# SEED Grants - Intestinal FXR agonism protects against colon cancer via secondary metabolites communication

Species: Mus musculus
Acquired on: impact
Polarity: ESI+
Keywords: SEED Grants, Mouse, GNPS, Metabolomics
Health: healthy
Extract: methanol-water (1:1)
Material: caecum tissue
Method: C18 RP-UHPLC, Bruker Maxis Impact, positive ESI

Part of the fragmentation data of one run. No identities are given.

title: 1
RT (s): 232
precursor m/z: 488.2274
M/Z               RelativeIntensity
199.1014          2
184.1037          15
183.1017          100
182.0960          13

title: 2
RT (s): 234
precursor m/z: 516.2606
M/Z               RelativeIntensity
516.2597          57
502.2410          3
501.2331          7
368.1971          3
297.1381          4
290.1656          3
251.0087          4
241.0065          3
228.1321          13
227.1281          100
226.1243          8
214.1150          9
213.1134          54
212.1059          20
211.1055          4
197.1231          6
133.1008          3
130.0588          3

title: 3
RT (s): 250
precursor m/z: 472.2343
M/Z               RelativeIntensity
184.1049          14
183.1023          100
182.0952          11

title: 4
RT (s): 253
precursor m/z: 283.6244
M/Z               RelativeIntensity
214.1191          6
213.1470          3
212.1385          9
211.1329          18
210.1243          2
198.1210          19
197.1168          100
196.1132          15
195.1015          2
183.1024          2
176.0696          3
163.1179          2
158.0953          3
119.0700          3
83.0866           2

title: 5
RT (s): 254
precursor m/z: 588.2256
M/Z               RelativeIntensity
586.3257          2
558.0179          4
507.2512          3
506.2554          6
463.2645          4
462.2668          5
356.1153          2
296.1522          2
213.1399          3
212.1354          20
211.1330          100
210.1274          11
198.1193          3
197.1189          14
196.1085          4

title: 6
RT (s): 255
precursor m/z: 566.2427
M/Z               RelativeIntensity
440.2800          2
212.1357          17
211.1335          100
210.1271          14
197.1170          5

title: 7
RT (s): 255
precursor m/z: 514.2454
M/Z               RelativeIntensity
514.2414          2
481.2033          3
212.1359          13
211.1333          100
210.1256          11
198.1245          3
197.1176          14
196.1099          2

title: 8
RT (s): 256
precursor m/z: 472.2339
M/Z               RelativeIntensity
184.1055          14
183.1020          100
182.0952          11

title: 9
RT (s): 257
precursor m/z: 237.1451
M/Z               RelativeIntensity
199.0727          12
185.1152          4
184.1082          13
183.1018          100
182.0956          18
181.0854          6
180.9180          3
177.0579          3
172.0385          5
167.0727          4
166.0773          18
165.0708          7
144.0814          4
144.0427          8
134.0550          3
116.0459          4
92.0555           7
91.0526           6

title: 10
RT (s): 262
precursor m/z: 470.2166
M/Z               RelativeIntensity
468.3172          5
375.3077          3
295.1309          3
264.1785          3
188.0698          4
184.1033          21
183.1021          100
182.0937          11
176.9919          3
171.1138          3
158.1179          6
150.0906          3
139.0481          4
135.0932          3
133.1000          3
94.0526           3
91.0516           3
84.9603           3

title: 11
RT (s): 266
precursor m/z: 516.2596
M/Z               RelativeIntensity
516.2633          7
448.3428          2
212.1364          13
211.1333          100
211.0971          7
210.1263          13
197.1174          18
196.1116          3

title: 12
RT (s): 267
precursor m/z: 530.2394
M/Z               RelativeIntensity
402.0812          5
369.1932          5
356.1920          4
293.2081          5
253.0962          4
252.1508          4
226.1134          17
225.1119          100
224.1072          18
198.1153          14
197.1167          46
184.0854          21
183.1018          44
183.0767          5
182.0932          7
156.0756          6
148.1207          4
130.0650          5

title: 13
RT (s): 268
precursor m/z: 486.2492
M/Z               RelativeIntensity
198.1209          14
197.1176          100
196.1114          10

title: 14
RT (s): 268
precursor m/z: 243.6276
M/Z               RelativeIntensity
198.1205          12
197.1185          28
196.1087          9
184.1064          13
183.1019          100
182.0961          15
180.0822          4
169.0867          3
168.0832          2
166.0744          3
165.0761          2
163.0636          3
152.0717          2
147.0399          3
130.0637          3
91.0461           2

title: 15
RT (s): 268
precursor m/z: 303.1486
M/Z               RelativeIntensity
301.1622          10
286.1633          8
230.1503          7
212.1812          6
212.1454          15
211.1359          54
210.1276          13
204.0870          6
198.1223          9
197.1166          100
196.1107          20
183.1021          9
181.0332          5
179.0840          6
168.0325          6
149.0079          10
124.9880          5
119.0723          10

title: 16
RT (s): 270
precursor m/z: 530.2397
M/Z               RelativeIntensity
528.3004          2
527.2977          2
226.1163          14
225.1121          100
224.1059          13
184.0863          9
183.1014          23

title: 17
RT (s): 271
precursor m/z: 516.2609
M/Z               RelativeIntensity
516.2587          5
374.1974          3
227.1329          4
212.1385          17
211.1330          100
211.0995          4
210.1258          9
198.1230          3
197.1180          17
177.0757          2

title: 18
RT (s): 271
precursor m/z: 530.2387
M/Z               RelativeIntensity
528.3001          16
527.2924          8
486.2986          4
478.0177          5
298.1980          4
241.1444          6
226.1216          10
225.1127          100
224.1050          15
213.1085          6
203.1198          5
197.1232          7
184.1044          7
184.0842          8
183.1038          17
167.0243          5
114.0275          5
110.0749          7

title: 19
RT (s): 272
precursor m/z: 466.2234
M/Z               RelativeIntensity
466.2194          5
415.3105          3
390.1839          2
340.1985          2
237.1167          3
231.1798          2
211.1271          3
211.0933          3
198.1212          19
197.1175          100
196.1080          12
184.1043          4
183.1026          19
182.0941          3
181.0881          2
140.0690          3
139.1150          3
139.0475          3

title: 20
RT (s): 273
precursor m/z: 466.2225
M/Z               RelativeIntensity
370.7257          5
293.2077          5
255.1746          8
241.1591          5
237.1148          6
198.1205          24
197.1182          100
196.1120          6
183.1016          34
182.1005          4
163.0880          5
157.0849          4
147.1197          4
140.0668          4
139.0492          11
132.0850          5
119.0884          5
114.0486          5

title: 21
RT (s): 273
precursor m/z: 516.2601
M/Z               RelativeIntensity
514.3148          3
513.3195          5
382.2105          2
364.2002          2
302.1620          2
227.1284          7
212.1383          17
211.1327          100
211.0990          6
210.1263          15
198.1199          4
197.1176          32
196.1095          6
183.1003          3
175.1522          3
175.1107          2
147.1102          2
95.0855           2

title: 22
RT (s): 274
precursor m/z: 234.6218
M/Z               RelativeIntensity
217.1636          7
208.9610          8
200.0994          10
198.1184          40
197.1186          100
196.1088          19
184.1065          15
183.1024          93
182.0938          17
181.0866          13
172.0413          16
169.0963          8
167.0750          8
162.0711          7
156.0853          16
147.0601          7
144.0447          13
92.0517           9

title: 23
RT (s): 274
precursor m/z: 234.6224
M/Z               RelativeIntensity
200.1037          12
199.1244          7
198.1207          6
197.1179          100
196.1106          11
184.1047          9
183.1028          99
182.0947          24
181.0844          10
180.0801          7
172.0361          16
170.0814          6
167.0794          16
158.0567          6
144.0414          8
116.0501          16
115.0559          8
99.0627           7

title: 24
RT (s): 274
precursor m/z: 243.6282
M/Z               RelativeIntensity
200.1049          13
198.1206          12
197.1178          88
196.1110          14
184.1059          19
183.1017          100
182.0941          21
181.0857          10
172.0393          22
170.0742          5
169.0867          3
166.0766          4
163.0616          4
146.0602          6
144.0445          11
116.0490          11
99.0627           7
91.0490           5

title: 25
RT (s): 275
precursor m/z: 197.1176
M/Z               RelativeIntensity
197.1170          100
195.0988          12
194.1052          3
183.1003          11
182.0941          47
181.1172          3
181.0852          22
168.0915          4
166.0768          12
165.0686          3
156.0875          12
155.0822          42
154.0762          29
153.0674          20
139.0561          4
133.1102          4
133.0765          3
129.0739          3

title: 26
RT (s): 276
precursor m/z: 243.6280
M/Z               RelativeIntensity
201.1082          4
200.1062          11
198.1214          15
197.1172          80
196.1110          18
184.1059          17
183.1024          100
182.0957          30
181.0884          5
172.0391          17
166.0761          4
155.0837          4
144.0420          8
134.0599          4
117.0566          4
116.0489          4
99.0642           4
91.0467           6

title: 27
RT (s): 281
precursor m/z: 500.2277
M/Z               RelativeIntensity
498.2831          2
213.1408          3
212.1349          19
212.0994          10
211.1326          100
211.0961          73
210.1287          7
210.0896          10
198.1214          8
197.1170          38
196.1095          3
184.0836          4
183.1024          7

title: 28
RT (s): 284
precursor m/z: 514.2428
M/Z               RelativeIntensity
226.1147          16
225.1119          100
224.1054          11
211.1337          4
184.0858          9
183.1015          32
182.0958          4

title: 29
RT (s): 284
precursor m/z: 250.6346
M/Z               RelativeIntensity
212.1392          3
211.1325          13
210.1239          3
199.1257          5
198.1219          13
197.1167          100
196.1108          15
195.1037          5
183.1059          6
182.0918          8
181.0862          4
164.0655          3
162.0531          3
145.0949          2
144.0417          3
107.0703          2
106.0709          5
91.0505           2

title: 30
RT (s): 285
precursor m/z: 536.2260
M/Z               RelativeIntensity
536.2215          30
464.2023          4
443.2844          8
362.3055          3
288.0634          5
283.1092          4
226.1188          6
225.1121          9
211.0910          7
198.1207          28
197.1179          100
196.1118          9
185.1629          4
184.1039          5
183.0998          7
182.0952          4
129.1075          4
118.0846          3

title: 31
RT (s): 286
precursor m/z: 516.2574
M/Z               RelativeIntensity
226.1163          14
225.1116          100
224.1079          14
212.1381          2
211.1325          5
211.0965          3
197.1273          3
184.0883          6
183.1016          37
182.0918          4
179.0891          3

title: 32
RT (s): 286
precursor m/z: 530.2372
M/Z               RelativeIntensity
528.4037          4
527.3201          4
266.2188          3
241.1078          15
240.1071          4
226.1150          13
225.1124          100
224.1081          11
211.0938          5
198.1167          4
197.1151          17
196.1099          10
184.1075          9
184.0854          13
183.1033          22
182.1057          4
149.0153          3
146.0586          3

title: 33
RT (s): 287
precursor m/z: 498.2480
M/Z               RelativeIntensity
212.1366          13
211.1327          100
211.0971          8
210.1268          9
197.1172          11
196.1107          3

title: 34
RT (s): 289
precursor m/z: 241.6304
M/Z               RelativeIntensity
214.1204          8
211.1310          19
210.1267          5
199.1172          4
198.1194          17
197.1180          100
196.1091          8
195.1054          8
194.0892          4
183.1013          10
182.0922          4
168.0830          4
167.0835          8
163.0598          4
138.0765          3
116.0467          5
106.0687          6
98.0543           14

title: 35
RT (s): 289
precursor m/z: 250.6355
M/Z               RelativeIntensity
214.1199          7
212.1382          7
211.1327          26
210.1264          5
198.1214          17
197.1174          100
196.1111          15
195.1036          3
183.1024          3
182.0938          3
172.0378          6
167.0801          3
166.0759          6
163.0612          4
144.0438          4
106.0697          14
99.0597           3
98.0542           26

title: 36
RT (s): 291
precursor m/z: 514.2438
M/Z               RelativeIntensity
226.1161          15
225.1125          100
224.1066          12
184.0863          6
183.1017          25
182.0952          3

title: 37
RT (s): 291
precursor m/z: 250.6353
M/Z               RelativeIntensity
218.0831          4
214.1229          7
212.1396          4
211.1305          10
198.1221          19
197.1174          100
196.1097          17
195.1003          4
185.1298          4
183.1004          5
177.0794          3
167.0824          3
146.0618          8
134.0564          4
130.0632          3
106.0718          7
105.0719          3
98.0559           11

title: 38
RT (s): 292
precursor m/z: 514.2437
M/Z               RelativeIntensity
226.1164          12
225.1125          100
224.1056          7
184.0865          10
183.1013          24
182.0961          3

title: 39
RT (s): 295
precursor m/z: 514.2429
M/Z               RelativeIntensity
512.3047          35
511.2989          66
486.1303          3
320.2554          3
291.0405          3
269.9445          3
226.1102          7
225.1127          100
224.1056          18
211.1333          14
197.1223          5
196.1060          3
184.0853          13
183.1012          31
183.0777          4
182.0972          5
179.0921          7
136.0789          5

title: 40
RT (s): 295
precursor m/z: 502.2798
M/Z               RelativeIntensity
502.2795          46
487.2559          4
212.1363          19
211.1331          89
211.0949          4
210.1269          8
198.1215          15
197.1176          100
196.1108          14
179.0917          2

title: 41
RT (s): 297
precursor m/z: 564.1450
M/Z               RelativeIntensity
564.1435          100
562.1486          5
557.1886          3
525.3223          3
520.2861          2
507.1315          10
506.1308          15
505.2049          3
505.1303          56
504.1402          3
503.1324          5
446.1133          9
360.0844          2
331.1802          3
265.1934          2
230.1086          2
211.1317          3
211.0975          4

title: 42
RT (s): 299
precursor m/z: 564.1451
M/Z               RelativeIntensity
564.1436          100
562.1583          6
506.1279          15
505.1320          33
503.1384          5
447.1223          5
446.1711          4
446.1149          5
431.2728          7
228.1827          3
226.1219          5
225.1131          6
187.0849          3
183.1059          4
153.0363          4
138.0565          3
129.1048          4
110.0738          3

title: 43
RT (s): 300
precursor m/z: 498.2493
M/Z               RelativeIntensity
498.2529          3
465.2141          2
212.1367          14
211.1333          100
211.0991          3
210.1264          11
198.1222          3
197.1178          16
196.1122          5

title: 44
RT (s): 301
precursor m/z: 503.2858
M/Z               RelativeIntensity
503.2877          7
501.2701          5
500.2641          5
213.1388          3
212.1361          29
211.1333          100
210.1256          2
198.1212          10
197.1176          41
196.1111          4

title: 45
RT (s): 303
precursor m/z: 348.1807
M/Z               RelativeIntensity
348.1826          14
310.0070          9
271.1162          8
267.0629          7
245.0637          8
234.1222          7
230.0698          6
225.1239          7
212.1342          7
211.1338          7
197.1183          100
196.1093          24
185.0052          6
170.0935          6
164.0872          7
131.0484          6
113.0583          22
109.0761          7

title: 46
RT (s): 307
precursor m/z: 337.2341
M/Z               RelativeIntensity
337.2339          100
321.2980          3
319.2033          4
303.2438          3
276.8640          4
259.1165          4
231.0914          5
230.9072          3
209.1173          4
193.9866          3
189.0977          5
186.0754          3
175.0727          3
163.1098          3
155.0862          4
131.9737          5
121.0683          5
95.0207           6

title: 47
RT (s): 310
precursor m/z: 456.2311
M/Z               RelativeIntensity
353.2009          3
335.1919          3
301.2095          3
267.2152          3
237.0992          4
219.0828          3
207.1189          15
205.1202          3
184.1065          13
183.1024          100
182.0958          12
181.0885          4
151.0654          3
140.0675          6
137.0449          4
131.0838          4
123.0265          5
119.0843          3

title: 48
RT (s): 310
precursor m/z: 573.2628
M/Z               RelativeIntensity
463.2445          2
211.1325          7
198.1222          19
197.1171          100
196.1103          14

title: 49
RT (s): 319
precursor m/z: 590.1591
M/Z               RelativeIntensity
590.1602          100
588.3973          4
588.1483          5
532.1509          16
531.1453          43
530.1569          5
529.1542          4
360.2025          3
299.1524          3
212.1348          10
211.1320          39
209.0769          3
207.1070          3
197.1210          4
196.1016          3
183.0988          4
169.0990          3
147.1166          4

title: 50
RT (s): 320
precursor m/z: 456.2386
M/Z               RelativeIntensity
184.1052          12
183.1017          100
182.0956          11

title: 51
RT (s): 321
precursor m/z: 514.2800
M/Z               RelativeIntensity
514.2801          87
500.2603          3
499.2568          15
228.1329          19
227.1282          100
226.1207          9
214.1156          15
213.1125          91
212.1056          29
211.1315          2
211.0997          3
184.0839          2

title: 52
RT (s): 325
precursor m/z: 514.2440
M/Z               RelativeIntensity
511.2955          2
285.1339          4
226.1161          14
225.1121          100
224.1084          13
219.0227          2
213.1195          3
211.1334          4
198.1195          4
197.1166          30
196.1099          2
184.0875          7
183.1012          23
182.0933          5
177.0738          3

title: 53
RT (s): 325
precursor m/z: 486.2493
M/Z               RelativeIntensity
274.1431          10
256.1322          4
214.1154          13
213.1122          100
212.1059          10
198.0897          6
164.0685          2
146.0590          6

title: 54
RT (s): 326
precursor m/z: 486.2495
M/Z               RelativeIntensity
274.1426          9
214.1148          11
213.1125          100
212.1076          8
199.0926          2
198.0899          11
197.1189          4
185.1189          3
164.0693          2
146.0592          7

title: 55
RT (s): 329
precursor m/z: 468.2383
M/Z               RelativeIntensity
468.2396          2
198.1210          15
197.1179          100
196.1116          13
183.1021          4

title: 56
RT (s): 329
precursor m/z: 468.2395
M/Z               RelativeIntensity
198.1213          13
197.1174          100
196.1118          11
183.1014          7
182.0958          3

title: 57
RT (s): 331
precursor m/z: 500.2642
M/Z               RelativeIntensity
500.2635          61
403.1901          3
402.1914          6
387.1703          5
375.1999          10
374.1967          20
373.1859          3
359.1690          3
213.1417          6
212.1388          31
211.1329          100
210.1257          10
198.1249          11
197.1174          71
196.1099          10
183.1044          3
177.0755          5
128.0689          4

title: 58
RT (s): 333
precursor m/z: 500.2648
M/Z               RelativeIntensity
500.2656          58
402.1963          5
399.1799          4
388.1681          4
384.1830          4
375.2008          4
374.1966          8
233.1430          4
227.0914          20
212.1394          27
211.1321          100
210.1255          13
199.1352          5
199.0944          9
198.1248          17
197.1185          44
183.1016          4
102.0391          5

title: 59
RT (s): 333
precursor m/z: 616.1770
M/Z               RelativeIntensity
616.1766          100
614.1804          6
601.1639          1
559.1647          3
558.1688          10
558.1097          1
557.3196          1
557.2658          1
557.1639          35
556.1655          1
555.1632          2
498.1475          3
454.1803          1
446.4685          1
164.0776          1

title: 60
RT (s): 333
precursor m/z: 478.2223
M/Z               RelativeIntensity
478.2253          37
475.2998          4
460.2393          3
356.0442          3
284.1845          3
240.9643          3
226.0744          3
221.1317          3
213.1396          5
212.1385          20
211.1329          81
211.1008          8
210.1312          6
198.1209          18
197.1178          100
196.1095          16
118.0876          3
105.0788          3

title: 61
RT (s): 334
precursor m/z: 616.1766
M/Z               RelativeIntensity
616.1763          100
614.1809          6
559.1703          3
558.1642          15
557.1628          49
555.1684          2
543.1432          1
499.1486          1
498.1500          3

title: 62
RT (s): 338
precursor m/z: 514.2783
M/Z               RelativeIntensity
512.3383          2
495.3080          2
317.0811          2
242.1112          10
241.1075          100
240.1026          16
211.1336          37
210.1276          5
200.0992          9
199.0970          59
198.1174          5
198.0908          4
197.1177          28
196.1124          2
184.0826          2
95.0894           2

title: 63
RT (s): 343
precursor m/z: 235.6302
M/Z               RelativeIntensity
198.1218          8
197.1176          34
196.1126          4
184.1052          17
183.1020          100
182.0960          15
181.0859          6
169.0842          2
163.0611          5
162.0545          2
147.0433          3
128.0474          2

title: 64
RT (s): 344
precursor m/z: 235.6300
M/Z               RelativeIntensity
234.0255          5
207.0285          5
198.1233          20
197.1203          29
196.1121          8
184.1039          12
183.1032          100
182.0927          27
181.0863          11
179.0599          6
169.0838          12
167.0823          5
163.0648          11
162.0578          5
152.0802          6
146.0581          6
131.0692          8
130.0640          5

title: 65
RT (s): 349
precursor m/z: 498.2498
M/Z               RelativeIntensity
226.1156          15
225.1127          100
224.1069          10
184.0864          10
183.1017          33
182.0960          4

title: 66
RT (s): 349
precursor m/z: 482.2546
M/Z               RelativeIntensity
482.2539          56
467.2320          5
304.1658          2
277.1796          3
212.1370          21
211.1331          100
210.1264          14
198.1198          16
197.1179          99
196.1118          21
109.0645          3

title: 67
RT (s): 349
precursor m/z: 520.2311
M/Z               RelativeIntensity
520.2297          31
504.3782          7
375.1831          2
375.0825          2
337.7523          2
335.2252          2
251.9736          2
233.0811          4
232.0784          3
231.0890          4
203.0431          2
199.1318          3
198.1206          25
197.1177          100
183.1024          4
117.0753          2
83.0860           2

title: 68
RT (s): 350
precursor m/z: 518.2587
M/Z               RelativeIntensity
198.1211          12
197.1177          100
196.1111          12
183.1019          2

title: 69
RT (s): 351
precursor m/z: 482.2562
M/Z               RelativeIntensity
482.2561          57
467.2219          5
411.3242          2
343.1756          2
335.3176          3
276.1743          3
212.1412          8
212.0987          2
211.1329          76
210.1302          8
198.1228          14
197.1174          100
196.1122          11
195.1018          4
194.1106          2
189.1474          2
189.1212          3
161.1348          2

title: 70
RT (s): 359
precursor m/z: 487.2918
M/Z               RelativeIntensity
487.2923          32
212.1368          9
211.1332          48
210.1257          5
198.1208          13
197.1174          100
196.1112          15

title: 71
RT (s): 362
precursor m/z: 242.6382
M/Z               RelativeIntensity
212.1395          4
211.1336          10
198.1207          17
197.1174          100
196.1116          8
195.1037          3
182.0948          5
181.0876          2
170.0934          2
163.0620          4

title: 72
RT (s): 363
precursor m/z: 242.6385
M/Z               RelativeIntensity
212.1423          3
211.1334          7
198.1203          16
197.1175          100
196.1110          16
195.1000          2
183.1041          2
182.0932          6
163.0619          4

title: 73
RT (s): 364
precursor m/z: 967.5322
M/Z               RelativeIntensity
507.2445          12
486.2751          8
485.2762          41
484.2704          100
483.2601          12
414.1917          8
337.2410          15
285.1519          9
256.1286          8
226.1577          9
212.1371          14
211.1336          57
210.1294          8
204.0892          12
159.0922          12
155.0822          9
136.0749          14
120.0785          10

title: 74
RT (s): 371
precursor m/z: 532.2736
M/Z               RelativeIntensity
532.2704          3
485.2762          2
484.2657          4
441.2859          3
440.2810          13
213.1408          2
212.1372          13
211.1331          100
210.1272          11
198.1230          5
197.1179          30
196.1120          7
